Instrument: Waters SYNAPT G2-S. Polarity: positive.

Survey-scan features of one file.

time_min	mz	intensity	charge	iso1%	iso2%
8.44	263.198	2.0e3	-	-	-
8.44	360.362	1.8e3	-	-	-
8.44	235.168	1.4e3	-	-	-
8.44	124.965	1.1e3	-	-	-
8.44	293.209	9.6e2	-	-	-
8.44	287.198	7.1e2	-	-	-
8.44	339.158	4.1e2	-	-	-
8.50	278.903	2.6e2	-	-	-
8.58	395.242	3.9e2	-	-	-
8.58	508.383	3.4e2	-	-	-
8.64	654.382	1.8e3	-	-	-
8.64	149.023	1.8e3	-	-	-
8.64	517.333	7.3e2	-	-	-
8.64	588.351	3.5e2	-	-	-
8.64	136.049	2.7e2	-	-	-
8.64	138.055	2.1e2	-	-	-
8.70	564.344	2.5e3	-	-	-
8.70	507.293	2.2e3	-	-	-
8.70	727.931	1.1e3	-	-	-
8.70	383.184	6.8e2	-	-	-
8.70	317.208	5.7e2	-	-	-
8.70	705.414	5.5e2	-	-	-
8.70	379.244	4.5e2	-	-	-
8.70	563.361	4.1e2	-	-	-
8.70	329.209	4.0e2	-	-	-
8.70	311.126	3.7e2	-	-	-
8.78	277.213	1.7e3	-	-	-
8.78	478.279	1.0e3	-	-	-
8.78	713.410	7.5e2	-	-	-
8.78	349.236	4.5e2	-	-	-
8.78	245.079	2.0e2	-	-	-
8.84	581.332	1.1e3	-	-	-
8.84	352.897	3.8e2	-	-	-
8.91	722.505	1.3e3	-	-	-
8.91	550.430	1.3e3	1	50	-
8.91	485.791	1.1e3	-	-	-
8.91	460.798	7.2e2	-	-	-
8.91	438.787	6.7e2	-	-	-
8.91	300.885	5.1e2	-	-	-
8.91	200.863	3.5e2	-	-	-
8.97	321.240	9.1e2	-	-	-
8.97	242.848	4.9e2	-	-	-
8.97	427.221	3.7e2	-	-	-
8.97	249.147	3.7e2	-	-	-
8.97	751.515	3.5e2	-	-	-
8.97	322.868	2.7e2	-	-	-
9.05	463.302	2.5e3	-	-	-
9.05	291.230	1.9e3	1	27	-
9.05	313.214	1.6e3	-	-	-
9.05	507.329	1.4e3	-	-	-
9.05	199.180	8.3e2	-	-	-
9.05	252.876	5.4e2	-	-	-
9.05	420.884	4.4e2	-	-	-
9.05	498.899	4.2e2	-	-	-
9.05	233.076	4.0e2	-	-	-
9.05	409.265	3.3e2	-	-	-
9.05	305.208	2.6e2	-	-	-
9.11	311.218	2.6e3	-	-	-
9.11	282.278	7.6e2	-	-	-
9.11	224.029	4.9e2	-	-	-
9.11	707.488	4.5e2	-	-	-
9.11	580.424	3.4e2	-	-	-
9.11	449.204	2.9e2	-	-	-
9.11	270.977	2.9e2	-	-	-
9.11	164.931	2.5e2	-	-	-
9.17	315.229	2.4e3	-	-	-
9.17	184.889	2.2e3	-	-	-
9.17	313.235	9.7e2	-	-	-
9.17	399.213	7.1e2	-	-	-
9.17	575.411	6.1e2	-	-	-
9.17	220.112	6.1e2	-	-	-
9.17	536.165	5.6e2	-	-	-
9.17	226.159	5.2e2	-	-	-
9.17	345.241	4.8e2	-	-	-
9.17	663.469	4.5e2	-	-	-
9.17	207.111	4.1e2	-	-	-
9.17	229.156	4.0e2	-	-	-
9.17	541.118	3.3e2	-	-	-
9.25	226.952	2.1e3	-	-	-
9.25	171.149	1.5e3	-	-	-
9.25	305.245	1.4e3	1	28	-
9.25	362.926	1.1e3	-	-	-
9.25	166.084	8.9e2	-	-	-
9.25	430.913	7.9e2	-	-	-
9.25	282.222	7.3e2	-	-	-
9.25	551.501	7.2e2	1	51	-
9.25	320.863	5.3e2	-	-	-
9.25	307.224	4.7e2	-	-	-
9.25	566.887	4.7e2	-	-	-
9.25	251.125	4.0e2	-	-	-
9.25	845.695	3.8e2	-	-	-
9.25	363.251	3.7e2	-	-	-
9.25	489.823	3.5e2	-	-	-
9.25	373.218	3.2e2	-	-	-
9.31	473.343	1.6e3	-	-	-
9.31	829.717	1.4e3	-	-	-
9.31	301.075	1.2e3	-	-	-
9.31	174.128	8.7e2	-	-	-
9.31	374.302	8.5e2	-	-	-
9.31	128.954	5.5e2	-	-	-
9.31	146.980	5.0e2	-	-	-
9.31	216.922	4.7e2	-	-	-
9.31	135.003	3.9e2	-	-	-
9.31	329.209	3.6e2	-	-	-
9.31	345.237	3.3e2	-	-	-
9.31	277.176	3.0e2	-	-	-
9.31	269.136	2.4e2	-	-	-
9.31	152.062	2.0e2	-	-	-
9.39	427.243	1.6e3	-	-	-
9.39	201.073	9.6e2	-	-	-
9.39	501.374	9.0e2	-	-	-
9.39	239.089	6.8e2	-	-	-
9.39	622.468	6.7e2	-	-	-
9.39	355.244	4.6e2	-	-	-
9.39	221.115	4.6e2	-	-	-
9.39	255.120	4.6e2	-	-	-
9.39	273.094	4.5e2	-	-	-
9.39	114.092	4.4e2	-	-	-
9.39	263.163	4.0e2	-	-	-
9.39	152.119	4.0e2	-	-	-
9.39	391.282	3.8e2	-	-	-
9.39	185.889	3.5e2	-	-	-
9.39	138.054	3.2e2	-	-	-
9.39	164.119	3.2e2	-	-	-
9.39	199.094	2.9e2	-	-	-
9.39	304.300	2.9e2	-	-	-
9.39	377.266	2.5e2	-	-	-
9.39	290.076	2.4e2	-	-	-
9.39	361.246	2.3e2	-	-	-
9.39	139.123	1.9e2	-	-	-
9.44	213.110	1.1e3	-	-	-
9.44	144.983	9.8e2	-	-	-
9.44	319.261	6.5e2	-	-	-
9.44	230.248	6.4e2	-	-	-
9.44	285.131	5.4e2	-	-	-
9.44	109.076	5.2e2	-	-	-
9.44	350.254	4.9e2	-	-	-
9.44	333.276	4.8e2	-	-	-
9.44	457.352	4.5e2	-	-	-
9.44	187.095	4.1e2	-	-	-
9.44	351.254	4.1e2	-	-	-
9.44	242.926	3.7e2	-	-	-
9.44	371.258	3.6e2	-	-	-
9.44	227.126	3.4e2	-	-	-
9.44	207.099	3.3e2	-	-	-
9.44	338.343	3.2e2	-	-	-
9.44	273.129	3.2e2	-	-	-
9.44	100.076	3.1e2	-	-	-
9.44	216.924	2.6e2	-	-	-
9.44	338.106	2.5e2	-	-	-
9.52	215.126	2.6e3	-	-	-
9.52	158.964	1.5e3	-	-	-
9.52	123.092	1.1e3	-	-	-
9.52	257.136	1.1e3	-	-	-
9.52	187.126	1.0e3	-	-	-
9.52	279.093	1.0e3	1	30	-
9.52	339.251	8.4e2	-	-	-
9.52	105.954	8.0e2	-	-	-
9.52	213.146	7.9e2	-	-	-
9.52	315.178	7.8e2	-	-	-
9.52	331.209	7.7e2	-	-	-
9.52	233.079	6.6e2	-	-	-
9.52	285.203	6.4e2	-	-	-
9.52	317.135	5.7e2	-	-	-
9.52	215.089	5.5e2	-	-	-
9.52	664.518	3.4e2	-	-	-
9.52	103.076	2.7e2	-	-	-
9.52	467.296	2.6e2	-	-	-
9.52	271.115	2.3e2	-	-	-
9.58	261.131	9.4e2	-	-	-
9.58	441.296	7.0e2	-	-	-
9.58	241.178	5.3e2	-	-	-
9.58	375.214	4.3e2	-	-	-
9.58	178.133	4.1e2	-	-	-
9.58	423.272	4.0e2	-	-	-
9.58	305.157	3.9e2	-	-	-
9.58	259.114	3.3e2	-	-	-
9.58	299.110	3.2e2	-	-	-
9.58	265.141	3.2e2	-	-	-
9.58	139.087	3.0e2	-	-	-
9.58	343.173	2.9e2	-	-	-
9.58	262.113	2.8e2	-	-	-
9.58	308.208	2.8e2	-	-	-
9.58	287.146	2.8e2	-	-	-
9.58	151.123	2.8e2	-	-	-
9.58	191.104	2.7e2	-	-	-
9.58	481.312	2.6e2	-	-	-
9.58	259.151	2.0e2	-	-	-
9.58	164.108	2.0e2	-	-	-
9.58	262.181	1.9e2	-	-	-
9.64	270.279	1.2e3	-	-	-
9.64	236.167	1.1e3	-	-	-
9.64	376.318	1.0e3	-	-	-
9.64	179.064	9.3e2	-	-	-
9.64	245.099	8.9e2	-	-	-
9.64	114.067	8.3e2	-	-	-
9.64	158.097	7.8e2	-	-	-
9.64	137.108	7.2e2	-	-	-
9.64	335.255	5.3e2	-	-	-
9.64	190.098	4.2e2	-	-	-
9.64	310.201	4.0e2	-	-	-
9.64	107.061	3.6e2	-	-	-
9.64	313.161	3.5e2	-	-	-
9.64	279.157	3.5e2	-	-	-
9.64	104.071	3.2e2	-	-	-
9.64	302.078	3.1e2	-	-	-
9.64	149.083	2.9e2	-	-	-
9.64	237.111	2.6e2	-	-	-
9.64	323.183	2.6e2	-	-	-
9.64	134.070	2.3e2	-	-	-
9.64	271.167	2.0e2	-	-	-
9.71	273.167	2.3e3	-	-	-
9.71	604.542	6.2e2	-	-	-
9.71	250.177	6.1e2	-	-	-
9.71	125.108	6.0e2	-	-	-
9.71	385.295	4.6e2	-	-	-
9.71	144.081	4.2e2	-	-	-
9.71	245.137	3.2e2	-	-	-
9.71	177.113	3.1e2	-	-	-
9.71	106.952	1.8e2	-	-	-
9.77	125.083	1.6e3	-	-	-
9.77	293.172	6.3e2	-	-	-
9.77	229.104	3.3e2	-	-	-
9.77	147.092	3.1e2	-	-	-
9.77	136.022	3.1e2	-	-	-
9.77	361.147	2.8e2	-	-	-
9.77	277.141	2.8e2	-	-	-
9.77	167.119	2.6e2	-	-	-
9.85	349.271	4.7e2	-	-	-
9.85	745.589	3.0e2	-	-	-
9.85	610.185	2.2e2	-	-	-
9.85	661.462	2.1e2	-	-	-
9.85	120.081	1.9e2	-	-	-
9.85	171.064	1.6e2	-	-	-
9.85	637.389	1.3e2	-	-	-
9.90	457.348	1.8e3	-	-	-
9.90	830.727	1.1e3	-	-	-
9.90	501.375	6.3e2	-	-	-
9.90	329.228	3.8e2	-	-	-
9.90	176.118	3.6e2	-	-	-
9.90	249.146	3.4e2	-	-	-
9.90	175.084	3.1e2	-	-	-
9.90	549.335	2.7e2	-	-	-
9.90	188.118	2.4e2	-	-	-
9.90	280.195	2.0e2	-	-	-
9.90	442.298	1.7e2	-	-	-
9.90	605.398	1.6e2	-	-	-
9.98	271.188	7.8e2	-	-	-
9.98	157.084	4.7e2	-	-	-
9.98	366.141	4.7e2	-	-	-
9.98	399.309	2.7e2	-	-	-
9.98	295.151	2.5e2	-	-	-
9.98	191.128	2.3e2	-	-	-
9.98	293.207	2.1e2	-	-	-
9.98	284.331	2.0e2	-	-	-
10.04	110.072	5.0e2	-	-	-
10.04	185.117	4.5e2	-	-	-
10.04	258.279	3.4e2	-	-	-
10.04	249.183	3.3e2	-	-	-
10.04	253.143	2.9e2	-	-	-
10.04	259.093	2.6e2	-	-	-
10.04	309.128	2.6e2	-	-	-
10.04	825.776	2.3e2	-	-	-
10.04	237.170	2.1e2	-	-	-
10.10	309.168	3.2e2	-	-	-
10.10	201.108	3.1e2	-	-	-
10.10	277.179	3.0e2	-	-	-
10.10	231.084	2.1e2	-	-	-
10.10	192.114	1.9e2	-	-	-
10.17	385.234	2.3e3	-	-	-
10.17	146.981	5.3e2	-	-	-
10.17	373.219	3.2e2	-	-	-
10.17	563.357	2.6e2	-	-	-
10.17	307.152	2.5e2	-	-	-
10.17	269.137	2.4e2	-	-	-
10.17	180.114	2.3e2	-	-	-
10.17	299.182	2.1e2	-	-	-
10.17	360.361	1.4e2	-	-	-
10.17	228.231	1.3e2	-	-	-
10.23	427.338	2.5e3	-	-	-
10.23	383.312	1.9e3	-	-	-
10.23	471.365	1.7e3	-	-	-
10.23	515.392	7.4e2	-	-	-
10.23	737.498	6.7e2	-	-	-
10.23	214.155	5.9e2	-	-	-
10.23	679.458	5.3e2	-	-	-
10.23	350.255	3.5e2	-	-	-
10.23	173.154	2.5e2	-	-	-
10.23	271.115	2.4e2	-	-	-
10.23	163.124	2.4e2	-	-	-
10.23	295.190	2.3e2	-	-	-
10.23	192.138	2.3e2	-	-	-
10.23	135.092	1.8e2	-	-	-
10.23	684.203	1.8e2	-	-	-
10.31	563.371	1.2e3	-	-	-
10.31	289.154	4.2e2	-	-	-
10.31	139.097	3.8e2	-	-	-
10.31	273.131	3.5e2	-	-	-
10.31	329.193	3.1e2	-	-	-
10.31	178.123	2.8e2	-	-	-
10.36	349.271	6.6e2	-	-	-
10.36	302.143	3.2e2	-	-	-
10.36	140.069	3.1e2	-	-	-
10.36	289.126	2.9e2	-	-	-
10.36	703.545	2.8e2	-	-	-
10.36	521.381	2.3e2	-	-	-
10.36	175.123	2.2e2	-	-	-
10.36	845.700	2.2e2	-	-	-
10.36	263.126	2.1e2	-	-	-
10.36	262.115	2.1e2	-	-	-
10.36	122.072	1.9e2	-	-	-
10.36	173.107	1.8e2	-	-	-
10.44	577.370	9.7e2	-	-	-
10.44	247.166	5.3e2	-	-	-
10.44	795.539	4.3e2	-	-	-
10.44	175.133	4.1e2	-	-	-
10.44	105.955	4.0e2	-	-	-
10.44	758.219	3.3e2	-	-	-
10.44	156.081	2.7e2	-	-	-
10.44	184.112	2.0e2	-	-	-
10.44	225.110	1.9e2	-	-	-
10.44	313.215	1.8e2	-	-	-
10.44	145.107	1.4e2	-	-	-
10.50	343.131	6.0e2	-	-	-
10.50	759.222	4.0e2	-	-	-
10.50	359.204	2.7e2	-	-	-
10.50	257.099	2.5e2	-	-	-
10.56	216.128	4.3e2	-	-	-
10.56	214.253	2.2e2	-	-	-
10.56	179.129	2.1e2	-	-	-
10.56	194.130	2.0e2	-	-	-
10.56	206.191	1.7e2	-	-	-
10.56	326.377	1.7e2	-	-	-
10.56	136.076	1.3e2	-	-	-
10.63	397.328	9.7e2	-	-	-
10.63	185.114	6.9e2	-	-	-
10.63	329.231	2.5e2	-	-	-
10.63	329.155	2.3e2	-	-	-
10.63	267.122	2.1e2	-	-	-
10.63	188.128	2.0e2	-	-	-
10.63	167.093	1.8e2	-	-	-
10.63	422.234	1.4e2	-	-	-
10.69	311.126	1.2e3	-	-	-
10.69	291.192	2.3e2	-	-	-
10.69	237.110	2.3e2	-	-	-
10.69	301.215	2.1e2	-	-	-
10.69	231.134	1.4e2	-	-	-
10.77	111.092	5.1e2	-	-	-
10.77	605.399	4.7e2	-	-	-
10.77	831.736	2.4e2	-	-	-
10.77	311.218	2.3e2	-	-	-
10.77	200.237	1.9e2	-	-	-
10.77	269.133	1.7e2	-	-	-
10.77	325.162	1.3e2	-	-	-
10.82	301.162	7.2e2	-	-	-
10.82	221.163	2.2e2	-	-	-
10.82	133.064	2.0e2	-	-	-
10.82	192.139	1.7e2	-	-	-
10.82	206.152	1.6e2	-	-	-
10.82	299.146	1.5e2	-	-	-
10.82	333.152	1.2e2	-	-	-
10.90	338.340	1.1e3	-	-	-
10.90	317.120	4.5e2	-	-	-
10.90	255.120	4.0e2	-	-	-
10.90	149.108	3.3e2	-	-	-
10.90	677.460	3.0e2	-	-	-
10.90	280.099	2.8e2	-	-	-
10.90	675.517	2.7e2	1	47	-
10.90	579.530	2.5e2	-	-	-
10.90	259.151	2.3e2	-	-	-
10.90	148.113	2.2e2	-	-	-
10.90	164.143	2.1e2	-	-	-
10.90	226.217	1.7e2	-	-	-
10.90	218.160	1.4e2	-	-	-
10.90	181.096	1.0e2	-	-	-
10.96	580.425	2.4e3	-	-	-
10.96	259.115	3.4e2	-	-	-
10.96	355.278	2.5e2	-	-	-
10.96	293.210	2.4e2	-	-	-
10.96	172.152	2.2e2	-	-	-
11.01	235.129	3.2e2	-	-	-
11.01	139.124	1.8e2	-	-	-
11.09	174.082	5.6e2	-	-	-
11.09	245.136	3.2e2	-	-	-
11.09	274.174	2.6e2	-	-	-
11.09	149.024	2.4e2	-	-	-
11.09	277.105	2.2e2	-	-	-
11.09	321.237	1.9e2	-	-	-
11.09	178.158	1.8e2	-	-	-
11.09	205.107	1.4e2	-	-	-
11.09	126.067	1.4e2	-	-	-
11.15	162.102	4.5e2	-	-	-
11.15	152.082	2.7e2	-	-	-
11.15	199.096	2.1e2	-	-	-
11.23	163.098	4.5e2	-	-	-
11.23	207.110	3.3e2	-	-	-
11.23	133.077	2.8e2	-	-	-
11.23	457.272	1.8e2	-	-	-
11.23	399.309	1.4e2	-	-	-
11.23	263.125	1.4e2	-	-	-
